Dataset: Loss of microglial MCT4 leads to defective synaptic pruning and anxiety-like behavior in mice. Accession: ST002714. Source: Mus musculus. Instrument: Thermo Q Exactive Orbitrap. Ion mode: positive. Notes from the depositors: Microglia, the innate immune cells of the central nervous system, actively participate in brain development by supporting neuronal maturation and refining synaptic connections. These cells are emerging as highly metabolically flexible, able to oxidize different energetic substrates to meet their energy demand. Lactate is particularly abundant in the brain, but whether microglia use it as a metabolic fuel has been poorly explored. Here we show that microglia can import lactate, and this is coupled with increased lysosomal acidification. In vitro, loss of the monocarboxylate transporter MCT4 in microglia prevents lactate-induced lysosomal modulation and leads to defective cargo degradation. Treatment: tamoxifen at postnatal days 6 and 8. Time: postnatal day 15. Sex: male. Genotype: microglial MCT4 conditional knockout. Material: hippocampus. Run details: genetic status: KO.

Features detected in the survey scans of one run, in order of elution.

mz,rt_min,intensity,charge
72.045,1.55,2.7e4,-
127.076,1.55,1.0e5,-
142.098,1.55,7.6e4,-
160.970,1.55,7.4e4,-
167.977,1.55,5.0e4,-
155.001,1.55,4.4e4,-
240.032,1.55,3.3e4,-
82.019,1.55,3.0e4,-
154.059,1.55,2.9e4,-
176.972,1.56,2.8e5,-
112.967,1.56,2.2e5,-
331.915,1.56,5.7e4,-
131.980,1.56,5.0e4,-
184.990,1.56,5.0e4,-
104.532,1.56,4.7e4,-
155.071,1.56,4.0e4,-
153.033,1.56,3.5e4,-
123.965,1.56,3.4e4,-
249.970,1.56,3.3e4,-
318.887,1.56,3.2e4,-
224.996,1.56,3.1e4,-
172.953,1.56,3.0e4,-
70.065,1.56,2.6e4,-
154.984,1.57,1.4e5,-
236.939,1.57,1.4e5,-
113.960,1.57,1.4e5,-
118.968,1.57,7.4e4,-
77.001,1.57,4.3e4,-
217.105,1.57,3.8e4,-
226.016,1.57,3.4e4,-
99.015,1.57,2.7e4,-
111.081,1.57,2.5e4,-
113.969,1.57,1.1e5,-
94.547,1.57,4.5e4,-
115.029,1.57,4.4e4,-
208.944,1.57,4.2e4,-
184.961,1.57,4.2e4,-
113.970,1.57,3.7e4,-
211.132,1.57,3.5e4,-
151.076,1.57,3.2e4,-
130.967,1.58,2.2e5,-
84.081,1.58,7.4e4,-
243.017,1.58,3.8e4,-
391.284,1.58,3.3e4,-
97.040,1.58,3.2e4,-
88.525,1.58,3.0e4,-
140.992,1.58,2.8e4,-
95.086,1.58,7.8e4,-
285.894,1.58,5.2e4,-
181.084,1.58,4.6e4,-
288.942,1.58,3.8e4,-
112.520,1.59,4.0e4,-
119.957,1.59,2.9e4,-
140.982,1.59,2.8e4,-
139.112,1.60,2.8e4,-
77.999,1.60,6.3e5,-
100.033,1.60,1.7e5,-
230.009,1.60,5.0e4,-
147.053,1.60,4.8e4,-
141.953,1.60,4.5e4,-
315.064,1.60,3.8e4,-
127.972,1.60,2.9e4,-
158.036,1.61,7.5e4,-
178.549,1.62,4.1e4,-
142.978,1.62,3.4e4,-
195.099,1.62,3.0e4,-
111.055,1.62,2.9e4,-
187.133,1.62,2.5e4,-
110.016,1.62,1.6e5,-
125.071,1.62,1.3e5,-
111.023,1.62,8.0e4,-
169.006,1.62,3.5e4,-
98.071,1.62,3.5e4,-
137.096,1.62,3.4e4,-
157.029,1.62,3.4e4,-
109.065,1.62,3.4e4,-
129.959,1.62,2.9e4,-
224.128,1.63,3.5e5,-
242.100,1.63,1.6e5,-
113.960,1.63,1.3e5,-
182.979,1.63,9.8e4,-
104.107,1.63,9.5e4,-
153.033,1.63,3.0e4,-
182.996,1.63,4.1e4,-
125.964,1.63,3.7e4,-
170.129,1.63,2.7e4,-
126.537,1.63,2.6e4,-
240.032,1.63,2.6e4,-
110.017,1.64,1.5e5,-
143.082,1.64,7.3e4,-
225.132,1.64,5.7e4,-
608.089,1.64,5.5e4,-
229.975,1.64,3.8e4,-
202.107,1.64,3.7e4,-
190.979,1.64,2.6e4,-
283.263,1.65,1.0e5,-
215.016,1.65,9.8e4,-
287.980,1.65,8.5e4,-
145.990,1.65,4.2e4,-
173.117,1.65,4.1e4,-
78.500,1.65,3.4e4,-
269.247,1.65,2.9e4,-
82.019,1.66,3.3e4,-
322.077,1.67,1.2e5,-
200.526,1.67,8.6e4,-
209.015,1.67,3.8e4,-
83.086,1.67,3.6e4,-
305.098,1.67,2.1e5,-
327.080,1.67,8.4e4,-
135.044,1.67,6.6e4,-
133.975,1.68,8.9e4,-
203.223,1.68,6.4e4,-
384.115,1.68,4.9e4,-
119.026,1.68,4.1e4,-
192.540,1.68,3.7e4,-
247.167,1.68,1.5e5,-
129.139,1.68,4.2e4,-
143.107,1.68,3.3e4,-
199.133,1.68,2.9e4,-
82.537,1.69,5.8e5,-
208.133,1.69,2.6e5,-
146.165,1.69,1.6e5,-
178.123,1.69,7.2e4,-
83.039,1.69,3.6e4,-
94.546,1.69,1.5e5,-
189.124,1.69,1.1e5,-
100.024,1.69,7.5e4,-
83.536,1.69,7.1e4,-
241.216,1.69,3.8e4,-
123.041,1.70,6.4e5,1
151.036,1.70,3.7e5,-
157.084,1.70,2.3e5,-
122.097,1.70,1.8e5,-
164.067,1.70,1.7e5,-
136.112,1.70,1.5e5,-
113.960,1.70,1.3e5,-
103.050,1.70,1.2e5,-
131.977,1.70,9.3e4,-
112.520,1.70,9.3e4,-
141.051,1.70,8.9e4,-
100.112,1.70,7.9e4,-
83.038,1.70,6.8e4,-
110.030,1.70,5.5e4,-
119.014,1.70,3.9e4,-
95.044,1.71,2.1e5,-
247.129,1.71,1.1e5,-
73.532,1.71,1.0e5,-
94.547,1.71,9.7e4,-
135.992,1.71,6.7e4,-
82.014,1.71,4.4e4,-
163.133,1.71,4.3e5,-
229.155,1.71,4.3e5,-
261.131,1.71,3.4e5,-
136.062,1.71,2.3e5,-
181.988,1.71,2.2e5,-
96.961,1.71,1.8e5,-
275.110,1.71,1.7e5,-
107.070,1.71,1.0e5,-
173.001,1.71,6.5e4,-
199.181,1.71,5.5e4,-
144.081,1.72,4.4e5,-
141.984,1.72,3.8e5,-
118.065,1.72,3.1e5,-
111.985,1.72,2.8e5,-
242.011,1.72,2.7e5,-
167.999,1.72,2.6e5,-
261.145,1.72,2.3e5,-
212.012,1.72,2.2e5,-
174.954,1.72,2.0e5,-
312.943,1.72,1.8e5,-
103.032,1.72,1.4e5,-
104.107,1.72,1.2e5,-
115.075,1.72,1.0e5,-
143.073,1.72,1.0e5,-
86.097,1.72,6.6e4,-
300.202,1.72,5.5e5,-
169.978,1.72,4.6e5,-
200.996,1.72,3.1e5,-
140.986,1.72,2.2e5,-
113.017,1.72,2.1e5,-
100.076,1.72,1.0e5,-
222.149,1.72,9.7e4,-
154.980,1.72,9.4e4,-
101.060,1.72,7.3e4,-
201.991,1.72,6.7e4,-
120.081,1.72,6.7e4,-
139.076,1.72,6.6e4,-
148.112,1.72,5.5e4,-
344.228,1.73,5.6e5,-
102.533,1.73,2.4e5,-
229.137,1.73,8.9e4,-
119.025,1.73,1.1e5,-
132.048,1.73,5.1e4,-
157.989,1.74,4.4e5,-
171.149,1.74,4.4e5,-
158.986,1.74,4.3e5,-
328.916,1.74,3.3e5,-
185.115,1.74,2.9e5,-
225.110,1.74,2.9e5,-
195.994,1.74,2.3e5,-
111.541,1.74,2.2e5,-
99.081,1.74,9.5e4,-
167.107,1.74,9.1e4,-
110.016,1.74,4.6e5,-
155.987,1.74,3.1e5,-
111.522,1.74,2.5e5,-
89.008,1.74,1.1e5,-
114.091,1.76,6.2e5,-
68.993,1.76,5.2e5,-
104.030,1.76,4.9e5,-
208.040,1.76,4.6e5,-
124.087,1.76,1.9e5,-
143.011,1.76,1.5e5,-
178.991,1.76,1.2e5,-
174.128,1.76,6.7e4,-
127.967,1.76,6.5e4,-
169.006,1.76,6.5e4,-
226.012,1.76,5.5e4,-
153.994,1.76,4.7e5,-
159.084,1.76,2.0e5,-
137.000,1.76,8.4e4,-
112.520,1.76,8.4e4,-
160.984,1.76,5.7e4,-
163.039,1.77,2.9e5,-
90.507,1.77,2.2e5,-
181.049,1.77,1.4e5,-
186.149,1.77,1.0e5,-
85.066,1.77,5.5e4,-
124.040,1.77,5.5e4,-
88.509,1.77,4.7e5,-
188.128,1.77,2.1e5,-
149.024,1.77,1.6e5,-
778.410,1.77,1.5e5,-
215.126,1.77,1.3e5,-
91.006,1.77,1.3e5,-
142.123,1.77,1.1e5,-
183.986,1.77,1.1e5,-
681.485,1.77,9.1e4,-
125.096,1.77,7.1e4,-
115.075,1.77,6.2e4,-
308.091,1.77,4.9e4,-
146.981,1.78,5.6e5,-
123.049,1.78,4.8e5,-
90.009,1.78,4.4e5,-
113.071,1.78,2.8e5,-
239.175,1.78,2.0e5,-
260.186,1.78,1.9e5,-
118.032,1.78,1.8e5,-
74.097,1.78,1.6e5,-
130.522,1.78,1.5e5,-
174.999,1.78,1.2e5,-
300.278,1.78,1.2e5,-
778.698,1.78,1.1e5,-
681.362,1.78,1.0e5,-
90.005,1.78,9.1e4,-
166.991,1.78,6.4e4,-
134.045,1.78,4.5e4,-
102.091,1.78,7.1e5,-
223.142,1.78,6.2e5,-
109.524,1.78,4.2e5,-
215.979,1.78,3.6e5,-
176.144,1.78,3.2e5,-
90.007,1.78,2.1e5,-
778.269,1.78,1.5e5,-
124.544,1.78,1.2e5,-
351.951,1.78,8.9e4,-
178.159,1.78,7.7e4,-
162.575,1.78,7.5e4,-
400.035,1.78,6.9e4,-
778.555,1.79,1.2e5,-
190.958,1.79,5.1e4,-
111.023,1.79,2.3e5,-
171.100,1.79,1.6e5,-
681.234,1.79,9.9e4,-
91.505,1.79,8.9e4,-
362.254,1.79,7.4e4,-
222.017,1.79,4.3e4,-
204.106,1.80,5.1e5,-
198.128,1.80,4.9e5,1
271.079,1.80,8.6e4,-
113.007,1.80,5.1e4,-
202.126,1.80,4.2e4,-
140.015,1.80,4.1e4,-
116.107,1.80,1.8e5,-
316.176,1.80,1.3e5,-
344.207,1.80,1.0e5,-
119.523,1.80,9.0e4,-
337.105,1.80,7.0e4,-
140.068,1.80,4.3e4,-
167.982,1.80,2.7e4,-
218.064,1.81,5.4e5,-
165.076,1.81,4.6e5,-
260.022,1.81,3.5e5,-
197.551,1.81,3.2e5,-
189.565,1.81,2.5e5,-
107.086,1.81,2.3e5,-
331.205,1.81,1.5e5,-
210.078,1.81,1.4e5,-
399.074,1.81,1.4e5,-
119.086,1.81,1.2e5,-
129.055,1.81,8.2e4,-
115.077,1.81,7.9e4,-
132.048,1.81,3.7e4,-
194.115,1.81,6.9e5,-
213.142,1.81,5.7e5,1
180.045,1.81,5.5e5,-
68.993,1.81,5.1e5,-
213.983,1.81,4.4e5,-
132.531,1.81,3.1e5,-
181.015,1.81,2.5e5,-
199.015,1.81,2.2e5,-
217.191,1.81,2.0e5,-
180.022,1.81,1.8e5,-
155.107,1.81,1.5e5,-
131.035,1.81,1.4e5,-
132.035,1.81,1.2e5,-
109.101,1.81,1.1e5,-
468.308,1.81,1.1e5,-
102.066,1.81,9.5e4,-
183.010,1.81,9.1e4,-
195.020,1.81,8.2e4,-
157.006,1.81,7.6e4,-
216.142,1.81,7.5e4,-
150.996,1.81,7.1e4,-
207.018,1.81,6.9e4,-
165.983,1.81,6.1e4,-
76.076,1.81,5.6e4,-
202.159,1.81,5.3e4,-
155.003,1.81,4.4e4,-
181.123,1.81,4.3e4,-
103.955,1.81,4.3e4,-
157.994,1.81,4.3e4,-
568.340,1.81,4.3e4,-
137.096,1.81,3.3e4,-
184.990,1.81,3.1e4,-
110.017,1.82,3.9e5,-
223.989,1.82,3.7e5,-
194.022,1.82,2.9e5,-
154.985,1.82,2.6e5,-
300.529,1.82,1.0e5,-
129.536,1.82,8.9e4,-
274.274,1.82,8.5e4,-
296.147,1.82,8.0e4,2
302.305,1.82,6.1e4,-
139.998,1.82,5.6e4,-
220.523,1.82,5.1e4,-
303.059,1.82,5.0e4,-
267.159,1.82,4.9e4,-
73.047,1.82,4.6e4,-
257.168,1.82,4.0e4,-
149.988,1.82,3.2e4,-
273.167,1.83,8.3e4,-
200.013,1.83,5.2e4,-
142.123,1.83,3.7e4,-
86.042,1.83,2.5e4,-
179.014,1.83,6.9e4,-
115.964,1.83,5.9e4,-
198.017,1.84,1.1e5,-
163.991,1.84,8.1e4,-
523.359,1.84,6.5e4,-
124.956,1.84,4.2e4,-
195.138,1.84,4.2e4,-
267.126,1.84,3.6e4,-
309.167,1.84,3.3e4,-
176.056,1.84,3.1e4,-
132.033,1.84,2.6e4,-
205.017,1.85,2.7e5,-
438.298,1.85,2.0e5,1
497.343,1.85,1.0e5,-
117.066,1.85,8.9e4,-
247.167,1.85,7.2e4,-
422.762,1.85,6.8e4,-
431.751,1.85,5.9e4,-
123.046,1.85,5.5e4,-
132.056,1.85,5.2e4,-
288.641,1.85,5.0e4,-
229.142,1.85,4.3e4,-
128.071,1.85,4.1e4,-
251.164,1.85,3.3e4,-
197.154,1.85,3.3e4,-
193.122,1.85,3.3e4,-
139.076,1.85,3.2e4,-
330.675,1.85,3.0e4,-
192.022,1.85,2.9e4,-
190.072,1.85,2.8e5,-
432.764,1.85,1.7e5,-
310.162,1.85,1.3e5,2
103.087,1.85,6.8e4,-
223.181,1.85,5.4e4,-
454.293,1.85,4.8e4,-
116.053,1.85,4.8e4,-
230.248,1.85,4.3e4,-
415.262,1.86,1.5e5,-
95.060,1.86,1.4e5,-
428.374,1.86,7.0e4,-
520.340,1.86,6.7e4,-
392.259,1.86,6.6e4,2
274.625,1.86,5.5e4,-
518.322,1.86,4.6e4,-
769.558,1.86,4.4e4,-
